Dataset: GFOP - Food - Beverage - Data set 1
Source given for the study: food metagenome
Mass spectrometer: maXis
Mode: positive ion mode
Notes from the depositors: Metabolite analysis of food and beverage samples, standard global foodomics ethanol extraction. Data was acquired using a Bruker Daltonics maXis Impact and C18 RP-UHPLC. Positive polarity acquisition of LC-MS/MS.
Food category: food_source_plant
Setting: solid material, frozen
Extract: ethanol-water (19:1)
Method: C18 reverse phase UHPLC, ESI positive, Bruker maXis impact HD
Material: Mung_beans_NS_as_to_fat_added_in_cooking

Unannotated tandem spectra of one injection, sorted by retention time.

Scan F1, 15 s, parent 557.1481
174.8935 ... 131; 176.0114 ... 80; 205.1324 ... 74; 212.8437 ... 232; 213.0654 ... 315; 214.8451 ... 127; 245.0521 ... 125; 256.0784 ... 73; 263.0638 ... 86; 267.0250 ... 79; 275.0251 ... 91; 275.0621 ... 87; 305.0403 ... 85; 381.0772 ... 270; 557.1481 ... 10000

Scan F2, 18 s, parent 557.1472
191.1143 ... 258; 205.1312 ... 238; 213.0638 ... 620; 245.0517 ... 381; 255.0801 ... 229; 263.0662 ... 196; 265.0818 ... 126; 271.0841 ... 253; 273.0728 ... 135; 275.0240 ... 235; 275.0599 ... 156; 276.0284 ... 139; 279.0734 ... 231; 293.0383 ... 181; 347.0847 ... 161; 381.0794 ... 374; 395.0866 ... 172; 557.1462 ... 10000

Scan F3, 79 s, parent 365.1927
105.0678 ... 771; 120.0461 ... 1166; 122.0584 ... 2125; 142.1219 ... 1622; 150.0564 ... 1327; 157.1329 ... 952; 158.1547 ... 1260; 166.0497 ... 5342; 168.0648 ... 2112; 170.0838 ... 4089; 186.1129 ... 10000; 187.1173 ... 1086; 195.0797 ... 778; 196.0623 ... 1401; 214.0712 ... 5713; 231.0983 ... 918; 281.1487 ... 2561; 329.1722 ... 1173

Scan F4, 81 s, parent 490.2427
129.1037 ... 449; 144.0818 ... 413; 146.0614 ... 1379; 188.0711 ... 10000; 189.0752 ... 833; 203.1384 ... 434; 247.1450 ... 2324

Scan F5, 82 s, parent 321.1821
105.0351 ... 4089; 134.0599 ... 442; 160.0987 ... 437; 162.0923 ... 10000; 163.0957 ... 986; 321.1825 ... 1143

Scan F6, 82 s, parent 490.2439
129.1034 ... 522; 146.0612 ... 1257; 183.0772 ... 301; 188.0713 ... 10000; 189.0744 ... 840; 190.0500 ... 390; 203.1404 ... 365; 247.1447 ... 2379

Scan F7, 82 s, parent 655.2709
105.0671 ... 1099; 157.1349 ... 710; 185.1306 ... 343; 186.1132 ... 5830; 187.1176 ... 592; 203.1396 ... 10000; 204.1433 ... 1189

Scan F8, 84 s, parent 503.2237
88.0406 ... 360; 99.0820 ... 318; 105.0672 ... 1072; 140.1073 ... 427; 157.1342 ... 1377; 185.1290 ... 403; 186.1127 ... 7710; 187.1173 ... 857; 203.1399 ... 10000; 204.1421 ... 1248

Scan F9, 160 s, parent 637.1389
153.0156 ... 420; 179.0350 ... 351; 201.0063 ... 315; 287.0536 ... 341; 303.0526 ... 469; 317.0840 ... 9663; 318.0878 ... 777; 319.0834 ... 338; 325.0343 ... 1364; 326.0356 ... 429; 327.0508 ... 488; 333.0515 ... 331; 335.1037 ... 377; 343.0443 ... 1488; 475.0876 ... 1173; 619.1425 ... 610; 622.0365 ... 380; 637.1357 ... 10000

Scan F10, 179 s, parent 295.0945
85.0312 ... 315; 88.0424 ... 511; 94.0669 ... 559; 105.0362 ... 475; 118.0658 ... 315; 120.0463 ... 1094; 132.0444 ... 866; 136.0779 ... 311; 146.0604 ... 10000; 147.0481 ... 323; 147.0669 ... 731; 150.0576 ... 555; 162.0936 ... 1130; 174.0555 ... 2954

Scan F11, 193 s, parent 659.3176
86.0977 ... 777; 101.0715 ... 470; 129.1021 ... 1160; 143.1186 ... 1388; 171.1149 ... 578; 187.1445 ... 10000; 188.1472 ... 1224; 215.1397 ... 2822; 240.1341 ... 762; 244.0929 ... 467; 262.1400 ... 873; 272.1610 ... 3035; 273.1647 ... 468; 373.1697 ... 537; 390.1991 ... 498; 501.2320 ... 569; 633.2825 ... 485; 659.3182 ... 1061

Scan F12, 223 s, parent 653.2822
164.0718 ... 862; 166.0871 ... 819; 287.1398 ... 826; 311.1396 ... 4714; 312.1456 ... 1737; 313.1202 ... 635; 313.1538 ... 914; 337.1191 ... 2700; 338.1251 ... 1598; 339.1339 ... 2776; 452.2185 ... 10000; 453.2212 ... 3311; 478.1983 ... 1669; 479.2014 ... 691; 494.1926 ... 670; 496.2069 ... 739; 635.2718 ... 3052; 636.2742 ... 1385
